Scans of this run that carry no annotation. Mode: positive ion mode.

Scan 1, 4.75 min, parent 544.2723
544.2669 100
140.0770 9
336.8831 7
309.0825 7
279.1414 7
304.8650 7
508.2514 6
246.9041 6
526.2562 6
260.9047 5
417.8304 5
378.7510 4
174.9371 4
147.0039 4
400.1519 4
446.2181 4
493.9990 4
515.1945 4
274.1716 4
364.8707 4
245.1489 4
413.1915 4
465.0105 4
420.0319 4
499.0668 4
233.1199 3
466.2503 3

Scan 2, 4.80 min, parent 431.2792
431.2766 100
248.8882 12
429.2610 12
190.9887 11
302.8975 11
102.0889 10
162.9002 9
412.8148 9
138.9153 9
170.9509 9
304.9675 9
350.9192 8
260.8863 8
301.0784 8
427.2189 8
224.9197 8
313.0450 8
212.9761 7
382.8687 7
272.8269 6
250.9417 5

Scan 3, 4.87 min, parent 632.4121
355.2630 100
356.2655 27
465.2515 25
373.2730 21
447.2423 17
431.2771 14
466.2577 7
374.2772 7
357.2680 5
483.2628 4
337.2524 4
448.2475 3
245.1532 3
410.2529 3
319.2434 3
432.2800 3
213.1654 2
429.2278 2
437.2748 2

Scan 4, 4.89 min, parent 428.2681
355.2628 100
356.2661 35
337.2496 5
411.2206 5
213.1631 4
199.1466 4
245.1531 4
357.2691 4
373.2745 3
147.1158 3
247.1680 3
145.1004 2
227.1450 2
131.0846 2
259.1656 2

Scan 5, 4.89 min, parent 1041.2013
632.4135 100
632.9142 64
373.2730 55
855.5298 49
856.5338 32
633.4160 31
355.2629 25
817.5855 19
623.4075 17
374.2760 13
818.5862 13
857.5349 10
623.9059 9
799.5731 8
633.9142 7
624.4152 7
391.2844 6
836.5567 6
837.0541 5
837.5511 5
819.5872 5
356.2661 4
614.3974 4
437.2753 3
859.5151 2
858.5442 2
838.0687 2
634.9118 2

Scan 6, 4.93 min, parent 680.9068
355.2637 100
373.2752 31
356.2646 27
465.2547 17
374.2773 14
419.2629 10
447.2383 9
428.2714 8
337.2535 7
437.2714 6
632.4089 6
466.2490 6
651.8848 5
624.9133 4
652.3837 4
410.2641 4
431.2693 4
449.2462 4
428.7766 4
357.2631 3
483.2534 3
614.8993 3
614.4189 3
543.2963 3
439.2736 3
468.2683 3
643.4022 3
320.2486 3

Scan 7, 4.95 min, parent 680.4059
355.2627 100
373.2654 53
356.2688 43
431.2757 26
642.8818 20
483.2552 19
437.2790 18
632.4203 15
623.8979 13
410.2609 13
573.3008 12
447.7490 12
624.6928 12
624.9766 11
633.8823 11
564.2581 10
592.1883 10
651.6652 10
651.8892 10
505.2225 10
644.7228 10
374.2869 9
429.1713 9
457.2355 9
632.9246 9
466.2477 9
493.7208 9
641.8532 9

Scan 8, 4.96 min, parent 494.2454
465.2564 100
447.2423 82
466.2567 30
429.2265 26
448.2481 19
483.2622 18
456.2440 16
449.2488 16
451.2377 14
411.2206 12
467.2564 12
83.0573 11
435.2546 11
431.2841 9
456.7630 7
386.8543 6
419.7071 6
487.7251 6
434.4177 6
278.8091 6
354.2528 6
432.2715 6
356.2663 6
120.0424 5
367.0799 5
407.2350 5
80.9457 5
296.1866 5

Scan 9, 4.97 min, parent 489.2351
465.2522 100
433.2382 43
429.2250 40
447.2382 38
431.2784 34
411.2249 27
453.2550 24
80.9457 23
466.2565 21
454.2521 19
161.1336 15
82.9443 14
483.2588 14
393.2179 13
242.1387 12
446.6771 12
448.2437 11
210.9037 10
288.9189 10
420.7248 10
436.1563 10
424.0950 9
447.7426 9
467.1859 9
212.1448 9
199.1416 8
355.2697 8
483.3445 8

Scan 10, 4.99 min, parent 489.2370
465.2479 100
80.9471 54
447.2489 36
453.2521 34
454.2612 28
429.2417 27
420.2396 21
467.7600 19
471.2661 16
82.9450 14
94.0715 14
327.1039 14
194.9377 13
431.2783 13
337.2656 12
407.9753 12
385.4533 11
220.9306 11
458.0551 11
245.0999 10
246.0892 10
251.1744 10
171.0995 10
135.1141 10
290.8875 9
377.2240 9
393.2062 9
435.2405 9

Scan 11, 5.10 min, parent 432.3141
321.2646 100
159.1159 82
160.1211 75
202.9572 74
129.1008 63
180.9308 63
107.0814 62
329.0111 60
95.0833 59
252.1516 59
83.0873 57
93.0717 57
178.1259 54
277.1768 54
298.2310 54
293.0909 53
82.9434 51
90.9743 51
211.1515 51
246.9229 51
412.2397 51
318.8959 49
396.2211 49
266.8818 47
214.9119 46
269.2305 46
339.2618 46
121.1002 44

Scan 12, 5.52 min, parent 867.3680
453.1670 100
454.1712 27
437.1974 14
455.1664 13
207.1434 8
354.2232 7
140.0696 7
169.0535 6
362.9515 6
612.7617 6
830.4383 6
130.1077 5
276.0839 5
647.4409 5
742.3801 5
773.7277 5
776.6574 5
487.3235 5
518.2852 5
774.6590 5
231.0958 5
333.2032 5
616.8417 5
645.3370 5
722.0781 5
117.0299 4
708.9867 4
462.2746 4

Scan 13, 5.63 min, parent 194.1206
135.0417 100
107.0484 31
136.0510 12
154.0254 7
117.0298 5
136.9999 5
123.0612 5
159.0481 4
152.1185 4

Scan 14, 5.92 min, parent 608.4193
357.2780 100
358.2834 26
449.2563 24
431.2456 15
467.2653 12
450.2612 8
339.2695 4
247.1711 4
275.2001 3
412.7717 3
359.2815 3
468.2740 3
321.2566 3
413.2350 3
403.2703 3
195.1369 3
229.1942 2
149.1308 2
261.1824 2
432.2498 2
608.4131 2
147.1165 2
394.7626 2

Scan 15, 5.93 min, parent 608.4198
357.2769 100
358.2824 21
449.2560 20
431.2477 15
467.2676 13
421.2765 6
450.2547 5
403.2658 4
339.2675 4
608.4170 4
432.2511 3
359.2851 3
215.1792 3
412.2737 3
468.2673 2
394.2620 2
412.7762 2
175.1453 2
135.1152 2
413.2301 2

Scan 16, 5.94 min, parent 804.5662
415.2810 100
416.2845 19
433.2918 18
434.2949 4
357.2776 4
608.4199 3
608.9218 2

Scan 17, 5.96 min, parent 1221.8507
829.5589 100
437.2630 55
830.5604 49
825.5476 19
824.5433 15
831.5701 14
438.2685 14
823.5425 7
826.5536 7
828.5240 3
439.2692 3
827.5357 3
811.5412 2

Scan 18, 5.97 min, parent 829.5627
437.2630 100
437.1912 29
438.2660 18
415.2850 10
438.1964 9
829.5508 9
757.5287 5
357.2852 4
758.5050 4
455.2824 3
823.5527 3
825.5450 3
439.2619 2
627.3864 2
433.2931 2

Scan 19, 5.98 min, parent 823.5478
823.5453 100
437.2652 50
449.2581 43
467.2751 29
431.2453 24
627.8965 19
432.2557 18
437.1915 17
627.3906 16
468.2770 14
435.2442 13
628.3953 12
450.2500 8
415.2792 8
666.0474 7
433.1380 6
438.2690 6
338.1309 6
212.0399 6
521.3029 5
609.3831 5
451.2582 5
734.3069 5
207.1305 5
452.2332 5
618.8942 5
600.8838 4
656.5082 4

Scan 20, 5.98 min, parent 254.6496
225.1315 100
216.1320 47
234.1350 39
177.0856 33
109.0981 23
184.0956 22
198.1163 21
95.0840 20
171.0833 19
170.0813 18
206.1051 17
135.1147 16
79.0532 16
193.0969 14
130.0398 13
188.0947 13
134.0529 13
178.0893 12
81.0679 12
147.1193 11
191.1027 11
203.0565 11
207.1255 11
105.0668 10
157.0714 10
251.0940 10
89.0112 10
152.0659 10

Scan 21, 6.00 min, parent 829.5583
437.2642 100
438.2625 33
437.1938 15
438.1913 7
415.2805 5
758.5089 4
467.2704 4
456.2914 3
436.2585 3
401.2148 3
829.5516 3
357.2739 3
825.5482 2
577.2597 2
473.2517 2
627.3842 2
579.1835 2
583.1987 2
416.2865 2
254.9924 2
520.6403 2
743.5313 2
435.2494 2
623.3047 2
826.5566 2
623.0062 2
738.5163 2

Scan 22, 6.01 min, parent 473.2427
415.2789 100
431.2478 74
449.2619 41
467.2702 33
80.9452 26
416.2762 21
437.2618 18
413.2459 15
473.2474 13
430.2490 13
366.1995 11
321.2275 11
433.2951 11
439.2425 11
204.9381 10
451.2480 10
453.2601 10
81.0698 10
229.1553 10
319.1865 10
240.0821 9
432.2466 9
82.9420 8
418.3626 8
125.0009 7
443.1699 7
414.2377 7
434.2845 7

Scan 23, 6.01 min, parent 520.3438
431.2459 100
449.2565 95
467.2677 95
184.0730 93
104.1054 43
450.2604 36
432.2470 35
520.3463 19
468.2668 18
413.2314 18
477.2538 16
456.2734 15
105.0748 13
184.0488 13
222.9132 13
264.2667 12
433.2507 12
211.1443 11
164.9313 11
516.2305 11
284.1606 10
396.2357 10
416.2982 10
357.2703 10
124.9969 10
379.2639 10
128.9510 9
153.1339 9

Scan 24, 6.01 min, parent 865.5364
473.2394 100
474.2473 51
475.2383 41
437.2727 30
80.9463 30
573.2344 14
728.8881 13
86.0943 12
761.3583 12
817.2367 12
863.5065 12
522.2374 11
865.5286 11
679.0704 11
201.1245 10
523.0022 10
324.1520 10
477.3177 10
620.8126 10
825.5535 10
826.5187 10
195.1387 9
436.8984 9
779.0305 9
601.1983 9
430.2284 9
763.1458 9
797.3985 9

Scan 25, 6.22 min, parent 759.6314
184.0707 100
226.9483 22
200.9513 22
672.0271 12
264.2593 12
286.9633 11
643.0237 11
726.5681 11
240.9156 11
236.9297 10
362.9783 10
591.1210 10
222.0865 9
250.9543 9
288.9239 9
591.0587 9
104.1057 8
462.8027 8
140.0687 8
292.8859 8
125.0012 8
479.3304 8
556.8841 8
679.8113 8
750.8298 8
158.9557 7
509.8529 7
208.9480 7

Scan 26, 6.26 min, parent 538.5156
264.2666 100
265.2673 25
200.9473 25
93.0737 16
253.2756 12
123.1157 11
198.9245 9
404.8511 9
156.0355 8
172.9721 7
164.9294 7
520.4329 7
479.1382 6
535.3101 6
247.0142 6
127.0340 6
341.2150 6
282.2537 5
260.9757 5
287.0767 5
96.0774 5
218.8846 5

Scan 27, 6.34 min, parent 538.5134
264.2701 100
200.9499 42
265.2713 34
128.9534 23
252.2688 19
282.2771 18
82.0627 17
229.0799 13
135.1175 12
336.9337 11
466.8319 10
201.9562 9
266.9073 9
361.0023 9
303.1616 9
266.2719 9
184.9557 9
96.0120 9
453.2556 8
323.3395 8
536.1537 8
156.0128 8
157.1070 8
206.9074 8
340.2987 8
377.2614 8
341.1584 7
425.1081 7

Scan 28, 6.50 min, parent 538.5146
264.2672 100
282.2772 25
265.2719 19
252.2668 18
200.9501 14
520.5060 6
253.2688 5
336.9372 4
308.2986 4
184.8810 3
280.2680 3
444.7844 3
311.2954 3
158.9618 3
281.2672 3
91.0505 2
128.9518 2
343.2147 2
79.0509 2
234.9715 2
121.0983 2
96.0807 2
110.0957 2
283.2708 2
292.8546 2

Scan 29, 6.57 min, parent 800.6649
264.2681 100
184.0725 34
265.2718 24
282.2761 23
602.5923 22
252.2668 21
186.0760 20
355.2657 14
95.0839 10
226.9520 9
200.9533 9
204.0872 8
356.2527 8
611.4149 8
284.8181 7
603.5850 7
572.5800 7
783.6630 7
336.9386 6
254.9022 6
398.9794 6
181.0634 6
339.2658 6
419.2376 6
362.9229 6
353.8521 6
388.8409 6
430.0894 6

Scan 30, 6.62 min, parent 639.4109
639.4075 100
200.9536 21
336.0300 13
265.8937 12
581.3715 10
296.8861 10
552.2961 9
167.1449 9
158.9603 9
463.3538 8
90.9744 8
437.2639 8
512.1955 8
244.8339 8
420.8034 8
424.2011 8
283.2618 7
355.1296 7
598.6024 7
367.0713 7
395.2505 7
184.8880 7
378.9081 7
215.1179 6
436.9070 6
637.3538 6
455.2657 6
637.1083 6

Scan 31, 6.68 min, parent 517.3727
517.3698 100
264.2658 23
184.8888 16
242.8498 12
261.1519 11
90.9761 10
321.2004 10
514.4972 10
515.5341 10
282.2882 10
141.0915 9
515.3667 9
411.3463 9
332.1889 8
229.1552 8
249.1765 8
515.3362 7

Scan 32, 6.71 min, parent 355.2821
355.2799 100
265.2744 20
101.0421 19
90.9751 19
264.2668 17
216.9285 14
123.0436 13
283.2019 12
119.0506 12
149.0983 11
149.0593 11
224.1446 11
229.1925 11
284.3059 10
161.1327 10
111.1135 9
175.0349 9
97.0999 9
96.0135 9
217.1658 9
177.0712 8
184.0748 8
105.1087 8
147.0822 8
123.1143 8
77.0051 7
243.1354 7
184.8800 7

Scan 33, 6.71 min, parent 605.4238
200.9499 100
605.4258 31
336.9244 11
603.3478 10
177.1670 9
467.3854 9
467.3618 9
226.9494 7
254.1519 7
262.9481 7
158.9607 7
404.9064 6
408.9840 6
232.9101 6
367.1920 6
534.1647 6
602.5631 6
582.6965 6
602.4050 6
237.2252 6
602.4460 6
282.2771 5
337.9221 5
128.9527 5
135.1084 5
381.1847 5
240.2451 4
253.8784 4

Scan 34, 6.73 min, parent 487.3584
487.3557 100
284.2592 21
311.2954 21
228.2357 17
371.1838 16
485.4772 13
216.9243 12
454.0978 12
233.0387 10
288.2002 10
88.0754 9
151.0123 9
256.2587 9
425.2264 8
405.2472 8
158.9657 7
484.4589 7
238.8545 6
482.9741 6
227.1985 6
255.2334 5
186.7739 5
283.2645 5

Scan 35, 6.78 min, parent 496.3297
226.9499 100
158.9628 85
496.3351 62
90.9765 40
494.5738 18
158.0326 17
157.9837 13
184.8918 12
284.2928 12
303.1735 11
83.0616 11
323.2200 11
494.1939 11
254.8685 10
271.8899 10
212.2380 9
226.8734 9
244.8386 9
493.2251 9
451.3404 8
391.2538 8
84.0623 6
156.9503 6

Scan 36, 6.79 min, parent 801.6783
264.2672 100
184.0722 49
252.2665 30
265.2722 22
602.5864 20
282.2769 17
603.5947 11
604.5881 11
620.5896 10
226.9528 7
620.6196 7
590.5833 7
200.9570 6
591.5901 6
253.0181 5
158.9649 5
245.2168 5
606.6080 4
212.2028 4
247.2368 4
784.6365 4
250.2481 4
759.4483 4
782.6931 4
185.0719 4
332.9146 4
463.7938 4
326.8986 4

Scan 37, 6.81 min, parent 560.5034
560.5062 100
226.9505 15
357.1537 15
445.3362 11
500.3016 10
291.2337 10
323.1738 10
415.8335 9
514.1990 9
253.2609 9
174.9433 9
227.0499 9
201.0486 8
221.0814 8
558.3887 8
375.2731 8
188.9755 7
226.8895 7
378.8269 7
288.9536 7
333.2747 7
218.9261 7
303.1949 7
543.4524 6
502.4680 6
435.0347 6
557.5186 6
488.8822 5

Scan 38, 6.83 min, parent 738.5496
184.0728 100
738.5491 95
735.5806 24
558.4844 22
226.9462 20
559.4940 19
264.9270 19
735.4769 15
575.5004 11
394.8821 10
200.9457 9
522.1159 9
623.0601 9
185.0731 8
682.4916 8
180.1073 8
674.5007 8
397.8990 8
262.1348 7
675.5025 7
283.0411 7
200.8844 7
718.2302 7
451.2755 7
261.2188 7
670.6080 7
711.9299 7
221.1658 6

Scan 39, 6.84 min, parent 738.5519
738.5474 100
184.0718 46
226.9515 10
735.4860 9
507.2695 5
185.0828 5
734.6588 4
484.3341 4
264.9247 4
736.6592 4
190.9407 4
559.4866 3
736.4988 3
120.9831 3
200.9536 3
245.2258 3
421.3421 3
484.7809 3
674.4940 3
456.0543 3
671.4990 3
336.9195 3
597.4843 3
682.4794 3
300.9930 3
494.3009 3
561.3673 3
601.5076 3

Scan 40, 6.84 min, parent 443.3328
443.3350 100
128.9552 22
90.9764 7
76.0196 7
184.8845 7
148.0665 6
271.1553 6
142.9341 6
207.0384 6
381.3893 6
107.0501 6
441.2226 6
111.0040 6
172.9803 6
283.2627 6
266.1070 6
129.0675 5
185.8846 5
212.0312 5
329.1009 5
402.1729 4
441.1234 4
441.3243 4
262.8600 3

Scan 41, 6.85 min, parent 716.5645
264.2670 100
184.0721 67
252.2663 24
265.2720 17
174.9533 12
518.4954 11
519.4970 11
576.5059 10
507.4908 8
520.5015 7
310.9303 7
242.9457 7
282.2785 7
536.5000 7
537.5070 6
577.4971 6
506.4888 6
575.5046 5
283.2804 5
158.9606 4
211.2139 4
378.9177 4
648.4930 4
97.1016 3
253.2698 3
272.2570 3
266.2770 3
123.1150 3

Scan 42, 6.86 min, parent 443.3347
443.3347 100
377.2402 11
235.0132 8
328.0719 8
345.1987 8
382.3819 7
128.9504 7
125.0013 6
80.9493 6
155.0846 6
398.3918 6
441.1409 6
378.2494 5
174.9486 4
135.0024 4
286.8362 4
330.8566 4
215.0386 4
236.1566 3

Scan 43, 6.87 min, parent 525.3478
525.3485 100
252.8751 46
522.5974 28
523.6035 26
320.8596 12
306.8915 11
213.0958 11
357.1360 11
233.1157 10
265.2662 10
522.7629 10
93.0678 9
322.3039 9
264.2573 9
493.5531 9
184.8871 7
504.5121 7
508.4158 7
103.0089 7
198.9945 7
463.2157 7
123.0387 6
272.8885 6
522.2526 6
386.7635 6
523.5341 6
353.1880 5
342.7897 5

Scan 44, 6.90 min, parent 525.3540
525.3494 100
522.5926 38
252.8727 27
523.5967 23
158.9628 16
252.8318 14
457.3289 14
499.3010 13
211.7880 12
522.5140 12
320.8596 11
179.0666 11
184.8863 10
287.1278 10
523.5377 10
347.1960 10
505.3443 10
240.1699 9
148.9309 9
174.9517 9
427.2933 9
316.1814 9
197.1111 9
484.0872 8
240.2687 8
252.9710 8
283.2562 8
392.1207 8

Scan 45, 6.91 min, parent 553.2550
264.2686 100
553.2562 71
551.6324 21
265.2741 20
550.6301 19
252.2666 15
282.2749 8
253.2740 6
283.2771 6
419.1871 5
90.9761 3
284.8130 3
158.9628 3
348.9897 3
270.2776 3
437.2605 3
422.1770 3
551.3432 3
282.8697 2
297.1359 2
97.1000 2
518.4820 2
157.0601 2
272.2508 2
159.1162 2
128.9512 2
519.4984 2
109.0995 2

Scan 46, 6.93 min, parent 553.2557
553.2546 100
264.2675 58
550.6307 49
551.6333 25
265.2715 16
252.2674 13
282.2793 13
419.1863 8
90.9735 5
298.3456 5
216.9159 4
283.2782 4
420.1790 3
482.9634 3
128.9500 3
82.0668 3
109.1043 3
536.5045 3
551.3748 3
91.0533 2
102.1257 2
411.3746 2
95.0850 2
85.1027 2
92.9935 2
149.1244 2
267.2732 2
460.1633 2

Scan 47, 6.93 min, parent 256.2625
256.2615 100
88.0752 19
102.0899 19
173.0798 15
240.1344 13
254.1866 11
109.1013 9
189.1138 8
173.2081 7
109.0625 7
174.1076 6
185.8880 5

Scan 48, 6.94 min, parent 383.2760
383.2761 100
184.8950 14
184.0677 9
230.9333 9
128.9527 9
325.1836 9
261.1138 8
253.1944 8
90.9721 7
109.0999 6
159.1144 6
341.1945 6
110.1030 6
199.1459 6
294.0318 6
182.8946 4
293.1737 4

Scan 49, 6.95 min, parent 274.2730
274.2717 100
102.0883 21
256.2646 19
88.0719 16
272.3219 14
106.0856 13
123.1155 12
148.0844 12
107.0894 10
212.2306 9
191.1266 9
230.1385 9
259.0518 9
180.8655 8
255.2498 8
219.8764 7
272.7220 5

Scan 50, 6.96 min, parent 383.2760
383.2756 100
94.0271 12
142.9695 8
191.1022 7
365.2114 6
83.0842 6
209.1389 6
107.9648 6
90.9754 5
281.1651 5
253.1933 5
97.0634 5
184.8882 4
294.0789 4
293.1649 3
345.1357 3
378.3645 3

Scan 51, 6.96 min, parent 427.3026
158.9646 100
427.3018 99
90.9761 66
226.9503 39
425.2868 38
83.0870 7
163.0702 7
264.2807 7
360.2696 7
195.1134 7
369.2585 7
357.1534 6
312.9671 5
198.0801 5
252.8781 5
97.0630 5
236.1317 5
371.2613 5
358.1494 5
315.1251 4
173.0001 4
316.1178 4
235.2350 4
187.1283 3
359.1456 3
374.7186 3
227.0248 3

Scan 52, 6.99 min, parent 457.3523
457.3491 100
252.8740 15
182.8924 10
184.8840 9
120.9850 8
176.9796 8
394.3184 7
174.0892 6
437.4108 6
121.1046 6
82.9443 6
413.2448 6
321.8512 6
455.2891 6
123.1175 5
226.9437 5
297.1061 5
390.9657 4
185.8916 4
237.1062 4
252.9659 4
256.2652 4
348.8233 4
419.1537 4
338.3079 3
454.9486 3

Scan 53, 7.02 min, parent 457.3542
457.3530 100
455.2793 14
184.8872 12
389.2697 7
260.0991 7
388.1545 6
346.7937 5
415.2803 5
315.1451 5
135.0769 4
454.4992 4
454.6682 3

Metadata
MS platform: maXis
Preparation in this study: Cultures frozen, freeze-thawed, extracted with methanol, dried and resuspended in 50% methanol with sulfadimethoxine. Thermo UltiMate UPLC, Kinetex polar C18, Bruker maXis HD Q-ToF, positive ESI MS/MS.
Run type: medium control
Extract: methanol
Strain: Bacteroides dorei CL02T00C15
Medium: fecal culture medium with bile salts
Method: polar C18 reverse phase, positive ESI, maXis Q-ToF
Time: 72 h anaerobic incubation
Title: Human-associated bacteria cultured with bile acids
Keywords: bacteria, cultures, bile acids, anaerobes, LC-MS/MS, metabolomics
